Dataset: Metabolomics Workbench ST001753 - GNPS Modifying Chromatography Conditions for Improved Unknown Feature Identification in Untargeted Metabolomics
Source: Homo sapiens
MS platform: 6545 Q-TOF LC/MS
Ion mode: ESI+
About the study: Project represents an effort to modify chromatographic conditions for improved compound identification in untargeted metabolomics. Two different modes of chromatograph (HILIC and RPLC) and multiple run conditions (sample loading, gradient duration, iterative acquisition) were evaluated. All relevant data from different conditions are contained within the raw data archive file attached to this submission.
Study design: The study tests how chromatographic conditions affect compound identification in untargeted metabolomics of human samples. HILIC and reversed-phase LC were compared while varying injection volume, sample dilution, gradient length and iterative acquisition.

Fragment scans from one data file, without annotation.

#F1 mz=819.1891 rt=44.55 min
| ProductMz | I(rel) |
| --- | --- |
| 535.0935 | 71 |
| 578.0780 | 94 |
| 579.0865 | 999 |
| 580.0911 | 92 |
| 589.0419 | 57 |

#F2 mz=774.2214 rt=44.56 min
| ProductMz | I(rel) |
| --- | --- |
| 250.0271 | 39 |
| 428.1295 | 67 |
| 429.1319 | 64 |
| 473.1212 | 134 |
| 488.1097 | 154 |
| 491.1319 | 93 |
| 516.1054 | 999 |
| 517.1123 | 575 |
| 534.1223 | 263 |
| 535.1235 | 960 |

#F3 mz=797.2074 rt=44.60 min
| ProductMz | I(rel) |
| --- | --- |
| 273.0154 | 35 |
| 469.1238 | 51 |
| 513.1126 | 133 |
| 514.1151 | 37 |
| 539.0959 | 71 |
| 556.0939 | 85 |
| 557.0106 | 24 |
| 557.1048 | 999 |
| 558.1068 | 160 |
| 741.1188 | 31 |

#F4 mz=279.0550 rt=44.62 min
| ProductMz | I(rel) |
| --- | --- |
| 133.9796 | 33 |
| 161.0612 | 42 |
| 163.0418 | 999 |
| 189.0566 | 84 |
| 191.0729 | 293 |
| 199.0433 | 39 |
| 217.0514 | 242 |
| 235.0625 | 693 |
| 246.9989 | 34 |
| 261.0442 | 45 |

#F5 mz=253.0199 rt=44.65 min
| ProductMz | I(rel) |
| --- | --- |
| 93.0682 | 69 |
| 95.0852 | 51 |
| 120.9730 | 243 |
| 122.9731 | 103 |
| 162.9819 | 131 |
| 164.9918 | 56 |
| 167.0845 | 61 |
| 182.9940 | 58 |
| 185.1322 | 57 |
| 191.0136 | 999 |

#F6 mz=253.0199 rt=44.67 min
| ProductMz | I(rel) |
| --- | --- |
| 81.0679 | 55 |
| 92.0576 | 64 |
| 94.9572 | 48 |
| 105.0699 | 83 |
| 120.9729 | 239 |
| 136.9880 | 134 |
| 164.9833 | 49 |
| 182.9905 | 53 |
| 191.0142 | 999 |
| 195.0959 | 52 |

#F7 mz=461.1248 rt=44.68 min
| ProductMz | I(rel) |
| --- | --- |
| 167.0847 | 117 |
| 168.0907 | 65 |
| 219.0098 | 75 |
| 245.0551 | 88 |
| 309.0905 | 82 |
| 357.1127 | 291 |
| 369.1522 | 136 |
| 399.1237 | 210 |
| 401.1016 | 999 |
| 402.1035 | 204 |

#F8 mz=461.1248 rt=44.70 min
| ProductMz | I(rel) |
| --- | --- |
| 129.1379 | 97 |
| 167.0833 | 193 |
| 219.0063 | 125 |
| 235.0368 | 210 |
| 251.0406 | 104 |
| 253.0145 | 119 |
| 357.1137 | 299 |
| 399.1233 | 211 |
| 401.1052 | 999 |
| 443.2082 | 110 |

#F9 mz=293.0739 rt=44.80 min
| ProductMz | I(rel) |
| --- | --- |
| 55.9342 | 193 |
| 121.9800 | 208 |
| 133.9810 | 999 |
| 138.0114 | 212 |
| 147.9958 | 435 |
| 150.9804 | 192 |
| 174.0125 | 539 |
| 176.0267 | 256 |
| 247.0574 | 177 |
| 251.0853 | 185 |

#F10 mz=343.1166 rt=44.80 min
| ProductMz | I(rel) |
| --- | --- |
| 62.9812 | 413 |
| 99.0453 | 380 |
| 105.0328 | 484 |
| 116.0684 | 678 |
| 156.0999 | 691 |
| 227.1058 | 414 |
| 229.0432 | 999 |
| 281.1508 | 582 |
| 311.1445 | 492 |
| 325.2159 | 484 |

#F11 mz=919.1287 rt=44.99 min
| ProductMz | I(rel) |
| --- | --- |
| 102.0551 | 38 |
| 175.1180 | 24 |
| 273.1203 | 35 |
| 475.2664 | 32 |
| 680.3256 | 27 |
| 845.3613 | 33 |
| 895.2358 | 31 |
| 907.7774 | 29 |
| 913.7841 | 39 |
| 919.1263 | 999 |

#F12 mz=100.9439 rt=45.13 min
| ProductMz | I(rel) |
| --- | --- |
| 43.0191 | 23 |
| 44.0503 | 107 |
| 55.0546 | 60 |
| 55.9351 | 222 |
| 69.0337 | 21 |
| 72.0814 | 37 |
| 72.9376 | 999 |
